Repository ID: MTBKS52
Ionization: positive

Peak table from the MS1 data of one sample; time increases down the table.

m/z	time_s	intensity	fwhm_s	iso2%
137.962	908	1.4e1	7	-
243.881	909	7.1e1	12	-
313.264	909	5.6e1	6	-
186.978	909	5.6e1	13	-
101.504	909	4.3e1	15	-
559.369	909	3.8e1	4	-
690.668	909	2.3e1	7	-
101.956	909	1.2e1	5	-
677.653	909	1.2e1	3	-
115.962	909	5.3e1	34	-
142.988	909	4.3e1	27	-
662.648	909	3.4e1	3	-
577.541	909	3.2e1	6	-
658.622	909	2.8e1	5	-
649.631	909	2.6e1	5	-
700.642	909	2.0e1	6	-
580.572	910	5.8e1	6	-
556.457	910	2.2e1	6	-
702.655	910	1.9e1	3	-
536.510	910	7.0e1	9	-
596.593	910	5.0e1	6	-
498.495	910	4.4e1	10	-
549.494	910	3.3e1	6	-
158.958	910	2.9e1	7	-
670.611	910	2.7e1	4	-
603.543	910	2.1e1	4	-
513.510	910	1.6e1	4	-
524.507	911	7.1e1	8	-
145.953	911	5.2e1	32	-
284.905	911	2.7e1	10	-
117.960	911	2.1e1	6	-
675.648	911	1.8e1	8	-
728.691	911	1.2e1	6	-
510.480	911	7.5e1	8	-
532.479	911	5.6e1	5	-
223.984	911	5.6e1	29	-
568.562	911	5.1e1	4	-
590.543	911	4.6e1	9	-
142.986	911	4.5e1	4	-
588.532	911	4.4e1	9	-
561.509	911	3.4e1	5	-
563.525	911	3.3e1	10	-
605.561	911	3.1e1	10	-
631.587	911	2.6e1	4	-
651.640	911	2.0e1	7	-
486.495	911	1.4e1	4	-
594.583	912	6.3e1	7	-
482.463	912	5.0e1	19	-
468.446	912	3.3e1	3	-
607.582	912	3.0e1	3	-
531.248	912	2.7e1	7	-
656.597	912	2.6e1	5	-
716.682	912	2.1e1	10	-
100.954	912	2.0e1	5	-
102.505	912	1.5e1	9	-
102.084	912	1.2e1	5	-
578.540	912	5.7e1	3	-
492.448	912	3.3e1	5	-
593.569	912	3.3e1	5	-
577.530	912	2.8e1	6	-
661.620	912	2.6e1	5	-
534.484	913	7.0e1	14	-
562.520	913	7.0e1	19	-
549.507	913	3.6e1	14	-
531.255	913	2.7e1	13	-
114.013	913	2.5e1	22	-
673.621	913	1.6e1	5	-
514.520	913	1.6e1	6	-
552.529	913	6.1e1	18	-
664.647	913	4.4e1	13	-
638.634	913	3.8e1	9	-
493.441	913	1.9e1	8	-
645.591	913	1.5e1	4	-
369.288	914	6.1e1	7	-
496.477	914	5.9e1	11	-
532.471	914	3.7e1	5	-
498.484	914	3.6e1	5	-
525.509	914	2.6e1	7	-
704.667	914	2.0e1	5	-
499.496	914	1.9e1	6	-
510.370	914	1.7e1	6	-
510.490	914	7.8e1	8	-
165.986	914	5.2e1	22	-
484.481	914	3.8e1	11	-
551.531	914	3.3e1	4	-
567.547	914	3.0e1	5	-
583.571	914	1.6e1	3	-
113.514	914	1.5e1	7	-
100.008	915	6.2e1	43	-
622.611	915	5.2e1	17	-
582.587	915	4.0e1	4	-
660.631	915	3.9e1	8	-
718.692	915	2.7e1	5	-
527.511	915	2.5e1	5	-
601.532	915	1.7e1	4	-
604.565	915	5.1e1	21	-
138.973	915	3.8e1	22	-
101.007	915	3.3e1	19	-
598.596	915	3.3e1	5	-
686.619	915	3.3e1	4	-
